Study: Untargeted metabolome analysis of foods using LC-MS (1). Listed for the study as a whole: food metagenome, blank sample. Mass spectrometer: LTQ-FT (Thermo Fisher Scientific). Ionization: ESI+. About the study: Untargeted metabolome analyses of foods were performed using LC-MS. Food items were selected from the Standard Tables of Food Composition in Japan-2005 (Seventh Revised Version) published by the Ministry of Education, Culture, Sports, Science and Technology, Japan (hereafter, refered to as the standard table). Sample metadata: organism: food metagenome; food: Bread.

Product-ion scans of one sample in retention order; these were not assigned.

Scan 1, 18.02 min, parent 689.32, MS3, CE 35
509.192   6, 527.384   100, 630.444   6

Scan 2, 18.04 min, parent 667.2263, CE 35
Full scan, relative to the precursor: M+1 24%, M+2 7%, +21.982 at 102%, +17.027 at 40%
369.871   22, 387.166   31, 389.785   22, 393.125   9, 428.978   17, 438.108   23, 438.887   15, 486.779   100, 527.323   67, 548.870   46, 595.092   19, 620.888   18, 630.999   43, 648.700   92

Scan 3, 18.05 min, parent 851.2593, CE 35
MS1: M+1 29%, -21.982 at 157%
365.226   5, 509.209   17, 527.341   57, 671.304   35, 672.478   4, 689.284   100, 690.254   4, 791.489   39

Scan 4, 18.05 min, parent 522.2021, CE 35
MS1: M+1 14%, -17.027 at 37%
288.786   5, 324.924   80, 341.939   5, 342.895   10, 393.385   5, 475.933   4, 486.134   48, 486.810   100, 503.962   9, 504.691   26

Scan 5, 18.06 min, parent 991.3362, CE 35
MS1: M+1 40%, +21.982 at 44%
362.976   22, 648.902   100, 755.847   79

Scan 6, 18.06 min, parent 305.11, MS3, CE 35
142.894   5, 185.056   10, 245.173   100, 275.367   12, 287.072   9

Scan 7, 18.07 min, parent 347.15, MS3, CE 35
185.103   100, 203.195   9, 275.113   11, 276.885   14, 317.273   36, 329.250   80

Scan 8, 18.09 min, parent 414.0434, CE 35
293.989   7, 301.265   35, 324.042   100, 396.108   15

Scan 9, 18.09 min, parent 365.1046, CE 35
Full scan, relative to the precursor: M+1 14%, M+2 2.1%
185.160   5, 203.049   58, 204.072   21, 275.227   8, 276.164   17, 305.265   47, 306.285   62, 347.275   32, 348.188   100, 349.191   15

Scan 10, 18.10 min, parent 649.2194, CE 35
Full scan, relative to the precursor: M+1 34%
367.287   69, 429.133   24, 501.278   29, 516.849   23, 529.225   75, 612.685   54, 631.271   100

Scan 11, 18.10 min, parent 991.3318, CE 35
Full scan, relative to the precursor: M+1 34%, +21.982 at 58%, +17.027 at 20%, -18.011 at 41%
447.887   60, 528.169   86, 811.052   100

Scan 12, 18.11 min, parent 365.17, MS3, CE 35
185.020   61, 203.053   100, 275.074   21, 305.045   80, 346.968   17

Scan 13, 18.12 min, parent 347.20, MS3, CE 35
185.029   100, 228.550   6

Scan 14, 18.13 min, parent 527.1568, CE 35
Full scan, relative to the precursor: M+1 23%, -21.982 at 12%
347.119   43, 365.227   100, 467.321   18, 509.275   11

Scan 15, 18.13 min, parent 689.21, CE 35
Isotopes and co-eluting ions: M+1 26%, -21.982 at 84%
347.095   24, 365.259   26, 509.270   56, 527.261   100, 528.417   8, 569.300   7, 629.383   28, 630.328   5, 671.285   4

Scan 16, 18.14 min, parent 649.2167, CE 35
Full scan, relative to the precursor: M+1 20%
305.178   46, 440.957   70, 549.065   89, 552.969   66, 558.401   34, 589.067   49, 605.608   60, 630.944   100

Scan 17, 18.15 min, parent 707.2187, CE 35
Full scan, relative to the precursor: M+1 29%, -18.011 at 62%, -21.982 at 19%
365.247   100, 366.171   47

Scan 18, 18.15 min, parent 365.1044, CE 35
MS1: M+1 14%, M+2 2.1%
184.970   25, 203.118   20, 204.058   38, 245.084   5, 275.114   4, 276.209   15, 305.153   44, 306.070   100, 319.390   6, 347.218   13, 348.257   59, 348.933   6

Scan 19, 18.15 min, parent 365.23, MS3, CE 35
185.092   53, 202.980   87, 275.239   45, 305.218   100, 347.298   9

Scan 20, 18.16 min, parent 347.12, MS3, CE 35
184.979   100, 203.255   14

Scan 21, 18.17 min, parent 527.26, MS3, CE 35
202.900   4, 347.199   53, 365.223   100, 407.194   7, 467.220   28, 468.273   15, 509.387   5

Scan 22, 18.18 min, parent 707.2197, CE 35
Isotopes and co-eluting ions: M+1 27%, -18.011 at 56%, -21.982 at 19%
365.229   100

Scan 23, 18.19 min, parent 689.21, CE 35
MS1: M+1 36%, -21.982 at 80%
347.260   17, 365.124   22, 509.314   39, 527.254   100, 528.280   4, 629.290   28

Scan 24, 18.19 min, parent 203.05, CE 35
112.997   22, 114.887   5, 143.029   18, 144.118   5, 156.871   11, 159.053   6, 160.962   32, 162.050   10, 172.975   10, 174.991   13, 185.090   100

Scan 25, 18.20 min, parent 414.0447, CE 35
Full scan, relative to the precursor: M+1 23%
294.128   19, 324.131   100, 377.461   5, 378.442   7, 396.351   14

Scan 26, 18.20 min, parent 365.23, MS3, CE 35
184.977   15, 202.945   65, 245.190   46, 305.269   100, 347.196   79

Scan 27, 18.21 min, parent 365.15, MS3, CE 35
185.159   59, 202.997   94, 245.045   30, 275.102   18, 305.119   100, 347.215   67

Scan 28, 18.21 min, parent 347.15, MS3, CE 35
184.976   100

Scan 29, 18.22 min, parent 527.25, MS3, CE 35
305.121   4, 347.166   56, 365.178   100, 437.387   5, 467.342   25

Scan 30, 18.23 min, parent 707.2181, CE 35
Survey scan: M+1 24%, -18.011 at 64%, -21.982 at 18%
365.222   100

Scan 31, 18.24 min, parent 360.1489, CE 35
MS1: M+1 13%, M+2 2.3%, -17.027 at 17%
324.977   100, 342.073   9, 342.960   7

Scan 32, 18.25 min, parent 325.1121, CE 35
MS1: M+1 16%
212.184   4, 252.835   5, 258.801   9, 268.171   100, 269.159   76, 271.036   18, 288.288   15, 288.999   38, 307.038   4

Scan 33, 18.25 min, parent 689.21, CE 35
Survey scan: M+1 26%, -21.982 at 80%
347.169   25, 365.208   17, 509.163   42, 527.254   100, 629.257   30, 671.323   5

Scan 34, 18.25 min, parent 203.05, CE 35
113.012   49, 116.064   12, 142.992   11, 156.098   10, 157.089   21, 174.940   14, 184.968   100

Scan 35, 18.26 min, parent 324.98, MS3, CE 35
126.899   12, 144.921   47, 162.932   100, 270.917   58, 288.213   7, 289.015   67

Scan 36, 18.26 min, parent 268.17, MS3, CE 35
212.037   100, 252.078   7

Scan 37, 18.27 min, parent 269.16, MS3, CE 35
212.117   42, 213.147   100, 253.006   8

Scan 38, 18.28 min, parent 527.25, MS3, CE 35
184.846   5, 347.236   30, 365.186   100, 467.282   13

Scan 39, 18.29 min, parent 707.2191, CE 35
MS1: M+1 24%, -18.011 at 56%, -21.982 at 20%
365.161   100

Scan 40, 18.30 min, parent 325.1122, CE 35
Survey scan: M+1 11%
212.155   4, 268.166   100, 269.159   38, 288.864   19

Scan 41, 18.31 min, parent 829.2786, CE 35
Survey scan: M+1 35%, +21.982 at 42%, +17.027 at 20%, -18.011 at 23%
589.397   100, 591.456   39, 612.912   14, 650.979   11, 805.047   30

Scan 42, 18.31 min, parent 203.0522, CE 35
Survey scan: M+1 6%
112.985   25, 131.137   5, 138.885   11, 142.927   22, 158.972   5, 175.182   11, 185.029   100

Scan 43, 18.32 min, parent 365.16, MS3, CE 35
185.038   8, 203.241   17, 305.149   100, 317.259   5, 332.646   5, 347.157   66

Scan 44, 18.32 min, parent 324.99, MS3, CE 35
109.214   5, 126.918   9, 162.725   100, 180.559   10, 235.037   12, 270.934   45, 288.964   30, 307.310   8

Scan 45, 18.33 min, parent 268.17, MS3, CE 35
212.133   100, 252.282   9

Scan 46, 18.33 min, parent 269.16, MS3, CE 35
212.058   29, 213.046   100, 253.224   9

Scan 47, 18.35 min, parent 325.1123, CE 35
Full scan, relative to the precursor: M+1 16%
268.189   100, 269.289   25, 288.347   4, 288.950   13

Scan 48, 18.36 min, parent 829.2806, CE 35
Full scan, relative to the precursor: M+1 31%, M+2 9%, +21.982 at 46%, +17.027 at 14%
486.713   68, 792.545   37, 811.038   100

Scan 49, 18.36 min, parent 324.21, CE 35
268.142   100

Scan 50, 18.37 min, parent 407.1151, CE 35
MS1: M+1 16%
203.064   24, 227.094   4, 245.039   11, 347.219   100, 389.216   33

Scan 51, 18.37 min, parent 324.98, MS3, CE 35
109.204   21, 127.023   7, 144.734   57, 162.890   62, 223.044   21, 252.683   26, 271.065   66, 288.866   100

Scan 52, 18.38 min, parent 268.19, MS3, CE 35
212.077   100, 252.173   8

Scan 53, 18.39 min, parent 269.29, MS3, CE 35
156.296   5, 212.080   39, 213.075   100, 253.151   12

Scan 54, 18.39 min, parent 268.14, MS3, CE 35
212.093   100, 252.157   6

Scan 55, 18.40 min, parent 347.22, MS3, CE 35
226.957   9, 261.061   9, 287.149   100

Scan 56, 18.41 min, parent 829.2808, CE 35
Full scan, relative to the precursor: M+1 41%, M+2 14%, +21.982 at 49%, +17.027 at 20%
326.133   34, 434.728   60, 648.824   96, 710.746   100, 754.868   56

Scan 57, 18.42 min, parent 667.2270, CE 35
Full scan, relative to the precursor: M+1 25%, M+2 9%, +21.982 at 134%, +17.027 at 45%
325.216   14, 363.210   24, 420.214   14, 450.858   24, 527.258   100, 548.784   27, 577.021   12, 609.633   27, 648.994   43

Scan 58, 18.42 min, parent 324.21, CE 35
268.136   100

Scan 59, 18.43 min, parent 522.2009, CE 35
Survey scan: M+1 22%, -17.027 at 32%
222.827   5, 324.730   91, 342.863   24, 404.192   6, 414.178   6, 484.203   7, 486.344   51, 487.000   100, 504.948   38

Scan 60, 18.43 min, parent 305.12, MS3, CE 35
245.124   100, 275.124   5, 287.275   11
